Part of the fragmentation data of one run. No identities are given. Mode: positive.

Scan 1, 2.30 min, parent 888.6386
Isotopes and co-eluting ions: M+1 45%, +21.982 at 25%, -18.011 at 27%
       Product m/z Relative intensity
-------------------------------------
          888.6328                999
          858.6334                274
          184.0683                182
          830.5336                 91
          858.4523                 91
          858.5717                 91

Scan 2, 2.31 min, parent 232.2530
       Product m/z Relative intensity
-------------------------------------
          161.0871                999
          160.0721                211
          133.0874                108
          146.0614                 86
           99.0444                 43
          119.0352                 43
          132.0875                 43
          133.0534                 43
          176.1072                 43

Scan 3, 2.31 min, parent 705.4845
       Product m/z Relative intensity
-------------------------------------
          184.0741                999
          185.0745                131
          705.4757                 78
          186.0834                 52

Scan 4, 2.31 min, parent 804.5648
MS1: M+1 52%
       Product m/z Relative intensity
-------------------------------------
          804.5629                999
          184.0722                668
          745.4670                 92
          745.4326                 73
          663.5862                 55
          745.5093                 55
           86.0986                 37
          125.0031                 37
          621.4784                 37
          621.5064                 37

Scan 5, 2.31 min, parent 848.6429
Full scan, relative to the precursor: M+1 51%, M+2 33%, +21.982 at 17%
       Product m/z Relative intensity
-------------------------------------
          848.6407                999
          804.5829                328
          184.0646                245
          789.4997                148
          790.5740                148
          789.4562                 98
          789.5313                 98
           86.0973                 49
          185.0764                 49
          804.5191                 49

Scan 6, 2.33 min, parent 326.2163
       Product m/z Relative intensity
-------------------------------------
           89.0652                999
           45.0360                666
          280.1605                666
          133.0874                333
          238.1026                333

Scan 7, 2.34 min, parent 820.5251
       Product m/z Relative intensity
-------------------------------------
          184.0722                999
          820.5247                128
          812.6142                101
          185.0668                 43

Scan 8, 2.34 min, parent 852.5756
       Product m/z Relative intensity
-------------------------------------
          852.5829                999
          828.5302                290
          828.5828                290
          184.0683                 97
          645.4849                 97
          767.5547                 97
          769.4558                 97
          793.4685                 97
          793.5120                 97
          793.5595                 97
          828.6071                 97
          849.9139                 97

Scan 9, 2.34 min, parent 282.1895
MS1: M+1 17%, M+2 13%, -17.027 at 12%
       Product m/z Relative intensity
-------------------------------------
           89.0613                999
           45.0312                333
           45.0397                333

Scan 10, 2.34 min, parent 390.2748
       Product m/z Relative intensity
-------------------------------------
          292.2988                999
          292.3156                434
           81.0669                145
           89.0560                145
          130.0619                145
          208.2002                145
          270.2049                145
          312.1249                145

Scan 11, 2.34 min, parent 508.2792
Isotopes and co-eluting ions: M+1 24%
       Product m/z Relative intensity
-------------------------------------
           44.0475                999
          104.1070                666

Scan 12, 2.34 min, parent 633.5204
       Product m/z Relative intensity
-------------------------------------
          305.2712                999
          615.5196                999
           67.0511                500
           81.0644                500
           85.0949                500
           91.0482                500
          109.1021                500
          121.0953                500
          133.1003                500
          184.0722                500
          309.2147                500
          309.2295                500
          311.2343                500

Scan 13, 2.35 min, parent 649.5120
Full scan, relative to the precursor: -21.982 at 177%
       Product m/z Relative intensity
-------------------------------------
          649.5184                999
           91.0562                174
           83.0796                 87
          107.0874                 87
          135.1198                 87
          175.1574                 87
          184.0588                 87

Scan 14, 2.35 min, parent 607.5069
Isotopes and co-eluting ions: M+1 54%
       Product m/z Relative intensity
-------------------------------------
          279.2676                999
          607.5034                599
           69.0298                400
           83.0796                400
           93.0693                400
          121.0939                400
          121.1032                400
          135.1183                400
           79.0490                200
           91.0482                200
           95.0823                200
           95.0919                200
          111.1149                200
          119.0751                200
          135.1036                200
          143.0860                200
          149.1206                200
          157.0904                200
          159.1100                200
          187.1104                200
          281.2790                200
          589.4764                200

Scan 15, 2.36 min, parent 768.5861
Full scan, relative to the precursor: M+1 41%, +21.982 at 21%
       Product m/z Relative intensity
-------------------------------------
          768.5873                999
          184.0704                870
          627.5397                 81

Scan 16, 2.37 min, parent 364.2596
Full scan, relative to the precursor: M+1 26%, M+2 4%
       Product m/z Relative intensity
-------------------------------------
          266.2787                999
           55.0558                 52
           84.0778                 52
           98.0929                 52
           98.1041                 52

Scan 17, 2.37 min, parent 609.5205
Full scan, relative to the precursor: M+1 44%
       Product m/z Relative intensity
-------------------------------------
          609.5174                999
          133.0891                666
          184.0742                666
           83.0822                333
           93.0652                333
          134.0961                333
          135.1167                333
          279.2512                333
          280.2618                333
          305.2838                333
          305.2960                333
          307.3004                333
          592.3252                333
          592.3560                333
          592.3765                333

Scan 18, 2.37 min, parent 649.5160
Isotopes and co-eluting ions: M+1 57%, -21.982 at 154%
       Product m/z Relative intensity
-------------------------------------
          649.5153                999
          184.0761                283
           83.0835                 94
           95.0810                 94
          121.0985                 94
          131.0833                 94
          145.0967                 94
          159.1241                 94
          265.2502                 94
          339.2855                 94

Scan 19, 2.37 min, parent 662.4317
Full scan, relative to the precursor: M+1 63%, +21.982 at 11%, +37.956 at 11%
       Product m/z Relative intensity
-------------------------------------
          184.0780                999
          649.5117                113

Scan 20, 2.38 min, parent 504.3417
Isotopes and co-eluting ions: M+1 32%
       Product m/z Relative intensity
-------------------------------------
          363.2941                999

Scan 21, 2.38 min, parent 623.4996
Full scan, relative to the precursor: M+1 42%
       Product m/z Relative intensity
-------------------------------------
           79.0503                999
          184.0628                999
          339.2622                999
          339.3010                999
          591.3612                999

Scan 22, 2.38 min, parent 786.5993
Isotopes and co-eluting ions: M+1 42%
       Product m/z Relative intensity
-------------------------------------
          786.6006                999
          184.0723                548

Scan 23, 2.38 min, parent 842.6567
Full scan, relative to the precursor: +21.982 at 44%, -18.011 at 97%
       Product m/z Relative intensity
-------------------------------------
          786.6006                999
          184.0742                139
          842.6463                 71

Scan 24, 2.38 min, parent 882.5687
       Product m/z Relative intensity
-------------------------------------
          184.0704                999
          184.0838                770
          341.1205                229
          425.2193                229
          536.2919                229
          536.3212                229
          610.3434                229
          723.4636                229
          724.4504                229
          752.4742                229
          124.9969                115
          222.0845                115
          310.1794                115
          366.1925                115
          452.1883                115
          452.2301                115
          453.2228                115
          466.2507                115
          469.2199                115
          480.2082                115
          482.2118                115
          508.2747                115
          554.2964                115
          564.2894                115
          564.3128                115
          566.3375                115
          582.2860                115
          592.3356                115
          606.3576                115
          624.3546                115
          680.4120                115
          695.4123                115
          790.5190                115

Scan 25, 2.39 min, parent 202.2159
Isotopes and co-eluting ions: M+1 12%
       Product m/z Relative intensity
-------------------------------------
           43.0553                999
           57.0707                999
           44.0503                666
           62.0617                666
          202.2139                666
           42.0324                333
           45.0369                333

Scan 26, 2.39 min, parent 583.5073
       Product m/z Relative intensity
-------------------------------------
          279.2653                999
           81.0670                500
           93.0652                500
          121.1001                500
          123.1125                500
          184.0780                500

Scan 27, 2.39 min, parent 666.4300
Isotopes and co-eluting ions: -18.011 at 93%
       Product m/z Relative intensity
-------------------------------------
          184.0685                999
          666.4274                799
          651.5296                400
          465.3530                200

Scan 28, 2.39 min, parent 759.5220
       Product m/z Relative intensity
-------------------------------------
          184.0742                999
          185.0765                100

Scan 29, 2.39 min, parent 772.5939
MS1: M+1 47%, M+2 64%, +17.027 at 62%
       Product m/z Relative intensity
-------------------------------------
          772.5897                999
          184.0704                677
          759.5681                 54

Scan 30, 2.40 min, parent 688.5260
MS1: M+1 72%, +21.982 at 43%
       Product m/z Relative intensity
-------------------------------------
          184.0779                999
          688.5178                631
          184.0950                315
          503.3221                158
          547.4918                158
          629.3076                158

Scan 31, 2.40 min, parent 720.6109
       Product m/z Relative intensity
-------------------------------------
          184.0703                999
          185.0744                170
          718.5615                149
          718.5276                 46

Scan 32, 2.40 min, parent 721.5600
       Product m/z Relative intensity
-------------------------------------
          184.0741                999
          185.0764                199
          185.0916                 80
          186.0871                 80
          597.4968                 80

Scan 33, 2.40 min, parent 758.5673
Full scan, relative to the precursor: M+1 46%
       Product m/z Relative intensity
-------------------------------------
          758.5686                999
          184.0722                823

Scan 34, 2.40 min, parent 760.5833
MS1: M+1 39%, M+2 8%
       Product m/z Relative intensity
-------------------------------------
          760.5825                999
          184.0722                867

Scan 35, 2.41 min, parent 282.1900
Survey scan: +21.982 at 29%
       Product m/z Relative intensity
-------------------------------------
           45.0360                999
           89.0586                999
          133.0793                400
           87.0412                200
          235.0702                200

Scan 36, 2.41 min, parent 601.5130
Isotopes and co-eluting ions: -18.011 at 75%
       Product m/z Relative intensity
-------------------------------------
           95.0782                999
          109.1036                999
          111.1104                999
          265.2454                999
          339.2878                999

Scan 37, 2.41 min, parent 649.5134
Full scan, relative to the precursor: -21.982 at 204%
       Product m/z Relative intensity
-------------------------------------
          649.5076                999
          145.0999                121
          184.0798                121
          265.2637                121
           81.0682                 60
          133.1020                 60
          149.1342                 60
          184.0664                 60
          185.0744                 60
          247.2415                 60
          339.2800                 60

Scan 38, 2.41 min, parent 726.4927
       Product m/z Relative intensity
-------------------------------------
          363.2804                999
          361.2878                370
          364.2613                370
          585.5250                370
          337.2641                247
          337.2744                247
          362.2580                247
          365.2624                247
          585.4977                247
          667.4176                247
          667.4467                247
          667.4720                247
          123.1093                123
          271.2314                123
          361.2610                123
          363.3232                123
          366.2702                123
          390.2410                123
          521.4426                123
          585.5521                123
          667.4975                123

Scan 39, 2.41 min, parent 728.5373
       Product m/z Relative intensity
-------------------------------------
          339.2878                999
          184.0683                648
          390.2881                345
          587.5261                207
          669.4303                207
          364.2640                138
          365.3000                138
          390.3048                138
          669.4594                138
          185.0764                 69
          305.2762                 69
          337.2667                 69
          364.2935                 69
          545.4617                 69
          587.4988                 69
          587.5635                 69
          669.3867                 69
          726.2361                 69
          726.5353                 69

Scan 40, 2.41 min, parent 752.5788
       Product m/z Relative intensity
-------------------------------------
          184.0779                999
          390.2743                999
          611.5238                999
          361.2771                749
          363.2884                749
          388.2836                749
          389.2894                749
          392.2812                749
          611.5482                749
          693.4269                749
          693.4750                749
          184.0645                500
          361.2557                500
          364.2586                500
          392.3034                500
          569.4714                500
          146.9764                250
          203.1680                250
          339.2956                250
          362.2767                250
          365.2597                250
          387.2708                250
          388.2642                250
          391.2965                250
          569.4379                250
          610.5200                250
          728.5139                250
          728.5404                250
          750.2010                250

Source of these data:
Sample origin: Homo sapiens
Mass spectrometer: ABI Sciex 6600 TripleTOF
Sample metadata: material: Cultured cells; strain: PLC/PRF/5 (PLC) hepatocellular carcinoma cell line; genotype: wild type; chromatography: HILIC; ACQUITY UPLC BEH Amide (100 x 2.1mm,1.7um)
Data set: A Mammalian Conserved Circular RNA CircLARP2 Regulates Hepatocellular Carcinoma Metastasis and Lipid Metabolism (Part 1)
